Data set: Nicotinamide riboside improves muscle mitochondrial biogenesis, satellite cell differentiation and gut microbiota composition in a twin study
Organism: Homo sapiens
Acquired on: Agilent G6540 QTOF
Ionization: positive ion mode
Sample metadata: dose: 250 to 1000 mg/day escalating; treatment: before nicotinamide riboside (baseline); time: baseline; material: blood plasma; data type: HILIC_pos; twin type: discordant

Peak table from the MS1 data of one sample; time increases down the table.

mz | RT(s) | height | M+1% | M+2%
782.573 | 175 | 3.8e2 | - | -
251.182 | 176 | 4.5e2 | - | -
356.075 | 176 | 3.9e2 | - | -
658.510 | 177 | 1.0e3 | - | -
881.515 | 177 | 9.1e2 | 61 | -
226.178 | 177 | 7.5e2 | - | -
131.162 | 177 | 4.8e2 | - | -
129.102 | 177 | 8.5e2 | - | -
158.068 | 177 | 6.2e2 | - | -
629.547 | 177 | 6.2e2 | - | -
453.343 | 177 | 4.3e2 | - | -
903.495 | 177 | 4.0e2 | - | -
599.503 | 178 | 1.6e3 | - | -
244.191 | 178 | 9.5e2 | - | -
158.963 | 178 | 7.6e2 | - | -
630.554 | 178 | 4.8e2 | - | -
336.314 | 178 | 1.4e3 | 35 | -
242.221 | 178 | 5.8e2 | - | -
213.195 | 178 | 5.4e2 | - | -
156.113 | 178 | 4.6e2 | - | -
234.219 | 178 | 4.3e2 | - | -
227.173 | 179 | 1.4e3 | - | -
243.207 | 179 | 7.2e2 | - | -
300.205 | 179 | 4.4e2 | - | -
213.143 | 179 | 4.2e2 | - | -
366.373 | 179 | 3.7e2 | - | -
265.113 | 180 | 4.2e2 | - | -
395.356 | 180 | 1.3e3 | 41 | -
428.337 | 180 | 1.0e3 | - | -
382.379 | 180 | 8.6e2 | - | -
171.150 | 180 | 3.7e2 | - | -
322.284 | 181 | 7.9e2 | - | -
266.222 | 181 | 7.1e2 | - | -
289.292 | 181 | 5.1e2 | - | -
498.397 | 181 | 5.0e2 | - | -
365.344 | 181 | 4.4e2 | - | -
111.091 | 181 | 6.7e2 | - | -
312.157 | 181 | 6.5e2 | - | -
231.170 | 181 | 6.3e2 | - | -
272.233 | 181 | 5.0e2 | - | -
155.118 | 181 | 3.8e2 | - | -
197.129 | 182 | 6.9e2 | - | -
229.197 | 182 | 5.7e2 | - | -
210.161 | 182 | 5.4e2 | - | -
234.222 | 182 | 4.7e2 | - | -
160.133 | 182 | 4.0e2 | - | -
226.182 | 183 | 6.4e2 | - | -
359.122 | 183 | 5.8e2 | - | -
174.127 | 183 | 5.2e2 | - | -
885.545 | 183 | 4.5e2 | - | -
133.076 | 183 | 4.1e2 | - | -
213.196 | 183 | 3.8e2 | - | -
124.039 | 183 | 3.7e2 | - | -
162.127 | 183 | 6.3e2 | - | -
385.351 | 183 | 5.1e2 | - | -
172.097 | 183 | 4.8e2 | - | -
142.096 | 183 | 4.6e2 | - | -
484.410 | 183 | 4.1e2 | - | -
181.171 | 183 | 4.0e2 | - | -
136.050 | 184 | 5.0e2 | - | -
758.568 | 184 | 4.8e2 | - | -
59.060 | 184 | 4.5e2 | - | -
145.076 | 184 | 4.4e2 | - | -
250.178 | 184 | 4.1e2 | - | -
603.534 | 184 | 9.9e2 | 42 | -
571.464 | 184 | 7.6e2 | - | -
227.155 | 184 | 6.8e2 | - | -
541.450 | 184 | 6.8e2 | - | -
168.122 | 184 | 5.8e2 | - | -
243.132 | 184 | 4.5e2 | - | -
187.057 | 184 | 4.3e2 | - | -
214.182 | 184 | 3.7e2 | - | -
290.283 | 185 | 5.7e2 | - | -
156.114 | 185 | 5.5e2 | - | -
883.532 | 185 | 4.5e2 | - | -
195.146 | 185 | 4.4e2 | - | -
410.348 | 185 | 4.1e2 | - | -
196.143 | 185 | 4.1e2 | - | -
211.144 | 185 | 3.9e2 | - | -
279.161 | 185 | 3.9e2 | - | -
665.456 | 185 | 3.9e2 | - | -
602.523 | 185 | 3.8e2 | - | -
208.169 | 185 | 3.7e2 | - | -
601.518 | 186 | 5.9e2 | - | -
378.333 | 186 | 5.9e2 | - | -
708.497 | 186 | 4.5e2 | - | -
239.149 | 186 | 8.8e2 | - | -
158.154 | 186 | 7.4e2 | - | -
195.185 | 186 | 5.2e2 | - | -
223.217 | 186 | 4.8e2 | - | -
153.138 | 186 | 3.7e2 | - | -
212.144 | 187 | 1.1e3 | - | -
429.338 | 187 | 6.2e2 | - | -
169.134 | 187 | 4.0e2 | - | -
440.379 | 187 | 3.9e2 | - | -
127.935 | 188 | 8.8e2 | - | -
222.111 | 188 | 4.3e2 | - | -
86.908 | 188 | 2.0e3 | - | -
309.297 | 188 | 5.0e2 | - | -
398.374 | 188 | 4.7e2 | - | -
